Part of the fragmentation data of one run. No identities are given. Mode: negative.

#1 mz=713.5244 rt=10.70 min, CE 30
strong (>30%): 279.233
medium (5-30%): 283.262 699.919

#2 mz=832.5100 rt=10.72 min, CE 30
strong (>30%): 832.510
weak (<5%): 208.775

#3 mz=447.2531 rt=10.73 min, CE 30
strong (>30%): 279.232
medium (5-30%): 285.037

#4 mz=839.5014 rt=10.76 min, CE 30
strong (>30%): 839.500

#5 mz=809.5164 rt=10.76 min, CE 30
strong (>30%): 809.522
medium (5-30%): 379.284

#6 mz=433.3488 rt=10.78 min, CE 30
strong (>30%): 433.346

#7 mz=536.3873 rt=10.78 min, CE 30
strong (>30%): 490.377

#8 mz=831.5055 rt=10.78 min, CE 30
strong (>30%): 831.506

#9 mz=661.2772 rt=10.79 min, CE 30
strong (>30%): 152.995 171.006 255.229 626.281 661.285
medium (5-30%): 433.239 227.032 306.711

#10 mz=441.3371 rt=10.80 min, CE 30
strong (>30%): 441.341
medium (5-30%): 117.034 145.028

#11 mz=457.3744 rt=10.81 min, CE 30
strong (>30%): 385.314 457.373
medium (5-30%): 313.257 331.270

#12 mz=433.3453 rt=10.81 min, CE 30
strong (>30%): 433.346

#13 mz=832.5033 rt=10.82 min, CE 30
strong (>30%): 832.509

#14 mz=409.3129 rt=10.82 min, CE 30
strong (>30%): 409.311
medium (5-30%): 335.239

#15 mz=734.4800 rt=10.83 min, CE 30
strong (>30%): 277.218
medium (5-30%): 734.470

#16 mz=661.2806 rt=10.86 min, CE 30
strong (>30%): 171.005 255.233 152.996

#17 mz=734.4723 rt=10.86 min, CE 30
strong (>30%): 277.217
medium (5-30%): 734.476

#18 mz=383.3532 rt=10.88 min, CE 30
strong (>30%): 337.346
medium (5-30%): 383.351

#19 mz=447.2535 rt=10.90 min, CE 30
strong (>30%): 279.233

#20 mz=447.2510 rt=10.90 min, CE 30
strong (>30%): 279.234

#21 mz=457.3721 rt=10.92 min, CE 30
strong (>30%): 385.315 457.376

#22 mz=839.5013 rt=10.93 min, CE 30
strong (>30%): 839.502

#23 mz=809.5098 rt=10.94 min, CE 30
strong (>30%): 809.513

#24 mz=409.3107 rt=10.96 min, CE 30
strong (>30%): 409.311
medium (5-30%): 394.327

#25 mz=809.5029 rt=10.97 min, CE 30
strong (>30%): 379.188

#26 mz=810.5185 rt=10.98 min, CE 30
strong (>30%): 378.215

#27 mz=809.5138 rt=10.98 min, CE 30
strong (>30%): 809.518
medium (5-30%): 255.231

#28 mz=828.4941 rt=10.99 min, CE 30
strong (>30%): 130.944 100.933

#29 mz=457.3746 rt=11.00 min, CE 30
strong (>30%): 385.313 457.373
medium (5-30%): 313.252

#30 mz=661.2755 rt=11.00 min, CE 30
strong (>30%): 171.006 433.239 152.996
medium (5-30%): 255.231 661.275

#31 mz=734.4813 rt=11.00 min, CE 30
strong (>30%): 277.218 734.480

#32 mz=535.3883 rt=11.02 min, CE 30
strong (>30%): 489.386 489.375

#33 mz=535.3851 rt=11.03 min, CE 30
strong (>30%): 489.390 454.241

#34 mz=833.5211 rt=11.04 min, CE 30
strong (>30%): 833.514

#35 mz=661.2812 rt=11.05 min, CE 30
strong (>30%): 171.006 661.284 152.995 255.233
medium (5-30%): 293.904

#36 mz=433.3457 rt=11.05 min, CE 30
strong (>30%): 152.997 433.348 265.160
medium (5-30%): 359.693

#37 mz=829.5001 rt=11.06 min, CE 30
strong (>30%): 130.944 100.933 131.946

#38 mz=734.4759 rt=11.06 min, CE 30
strong (>30%): 277.218 734.479

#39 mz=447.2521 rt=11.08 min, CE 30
strong (>30%): 279.233

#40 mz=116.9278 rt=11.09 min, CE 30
strong (>30%): 107.545

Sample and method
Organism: Ipomoea batatas
Mass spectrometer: Shimadzu LCMS-9030
Method: reversed-phase C18, negative mode, Shimadzu LCMS-9030 qTOF
Extract: 80% methanol
Material: leaves
Strain: Bellevue
Sample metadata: sample source: leaves Biological Replication
Dataset: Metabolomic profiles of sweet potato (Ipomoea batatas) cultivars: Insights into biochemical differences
